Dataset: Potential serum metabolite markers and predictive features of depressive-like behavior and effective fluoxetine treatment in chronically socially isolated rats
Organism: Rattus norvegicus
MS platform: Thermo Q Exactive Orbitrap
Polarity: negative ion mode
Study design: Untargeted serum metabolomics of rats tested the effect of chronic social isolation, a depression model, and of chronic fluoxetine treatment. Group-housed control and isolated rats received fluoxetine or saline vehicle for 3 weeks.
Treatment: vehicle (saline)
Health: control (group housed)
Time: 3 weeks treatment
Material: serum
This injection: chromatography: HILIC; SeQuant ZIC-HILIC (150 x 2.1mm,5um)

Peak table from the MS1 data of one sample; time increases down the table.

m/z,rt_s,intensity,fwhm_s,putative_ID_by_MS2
89.0251,12,3.2e6,35,
61.9883,19,1.4e6,18,
293.1793,51,3.2e7,14,C14H29O4S-
265.1480,51,2.6e7,20,
279.1636,51,2.2e7,18,
309.1741,51,5.3e6,10,
337.2054,51,4.9e6,14,
381.2314,51,2.1e6,10,
353.2002,51,1.2e6,10,
367.2144,51,7.2e5,17,
230.9972,55,1.6e8,10,
151.0411,55,2.9e7,17,
397.2260,55,1.0e6,17,
325.1843,58,4.6e6,13,C18H29O3S-
217.0180,58,1.7e6,10,
339.1998,58,1.6e6,10,
335.2228,58,1.5e6,10,
297.1529,58,8.5e5,10,
261.1130,58,8.2e5,10,
129.0571,61,2.0e7,17,
453.2862,61,1.2e7,17,cholic acid; C24H40O5 [M+HCOO]-
112.9870,61,7.0e6,10,
181.0879,61,3.4e6,17,
375.1845,61,2.3e6,17,
187.0983,61,2.3e6,20,
159.0673,61,1.5e6,20,
201.1139,61,1.2e6,20,
351.2178,61,1.1e6,13,
245.0126,61,1.0e6,10,
137.0984,61,7.4e5,13,
153.0568,61,6.4e5,20,
149.9955,64,1.9e6,23,
197.8086,64,1.1e6,10,
91.0043,64,9.3e5,17,
195.8115,64,8.9e5,10,
185.1192,71,5.4e6,10,
141.1298,71,1.2e6,14,
311.2229,71,1.1e6,14,
61.9883,75,2.6e6,14,
335.2229,75,8.5e5,14,
181.0880,75,8.3e5,10,
157.0881,75,8.1e5,10,
187.1348,75,7.4e5,14,
468.2603,78,7.2e5,17,
61.9883,82,3.5e6,14,
187.0984,82,2.5e6,10,C9H16O4 [M-H]-
437.2908,82,1.7e6,14,C25H41O6-
201.1139,82,9.1e5,14,
271.2279,82,7.0e5,10,C16H31O3-
129.0571,85,4.7e7,10,
117.0571,85,7.4e6,13,
145.0518,85,5.9e6,10,
165.0566,85,4.8e6,13,
137.0256,85,4.3e6,13,
131.0726,85,3.0e6,13,
293.1792,88,6.9e6,16,C14H29O4S-
279.1634,88,4.6e6,10,
161.0465,88,2.1e6,23,
337.2053,88,1.8e6,10,
321.2103,88,1.2e6,10,
381.2311,88,7.9e5,10,
230.9971,92,6.9e8,10,
151.0410,92,1.2e8,10,C8H7O3-
178.0517,92,6.5e7,10,
159.0673,92,9.5e5,20,
79.9566,92,6.6e5,10,
89.0250,95,1.3e9,16,
201.0234,95,5.1e7,13,
112.9869,95,4.0e7,13,
189.0775,95,3.4e6,13,
453.2857,95,2.7e6,10,
187.0426,95,2.2e6,20,
118.9054,95,1.6e6,13,
116.9084,95,1.5e6,10,
217.0719,95,1.4e6,13,
121.0672,95,1.2e6,16,
245.0124,95,1.1e6,13,
71.0139,95,1.1e6,16,
245.0488,95,7.8e5,19,
135.0465,95,7.5e5,23,
131.0362,98,1.2e7,10,
115.0414,98,7.9e6,13,
147.0674,98,7.2e6,13,
175.0620,98,4.0e6,16,
329.0270,98,3.2e6,10,
87.0094,98,3.2e6,26,
89.0212,98,1.9e6,16,
204.0670,101,1.5e6,16,
133.0519,105,7.5e6,16,
89.0281,105,1.7e6,26,
477.2491,105,1.0e6,13,
225.0443,105,7.8e5,13,
160.0625,105,6.5e5,10,
89.0251,108,2.7e8,16,
218.1038,108,3.2e7,13,
173.9874,108,3.8e6,10,
129.0207,108,2.9e6,26,
204.9816,108,2.0e6,19,C6H5O6S-
265.0750,108,7.9e5,13,
329.0699,108,6.6e5,13,
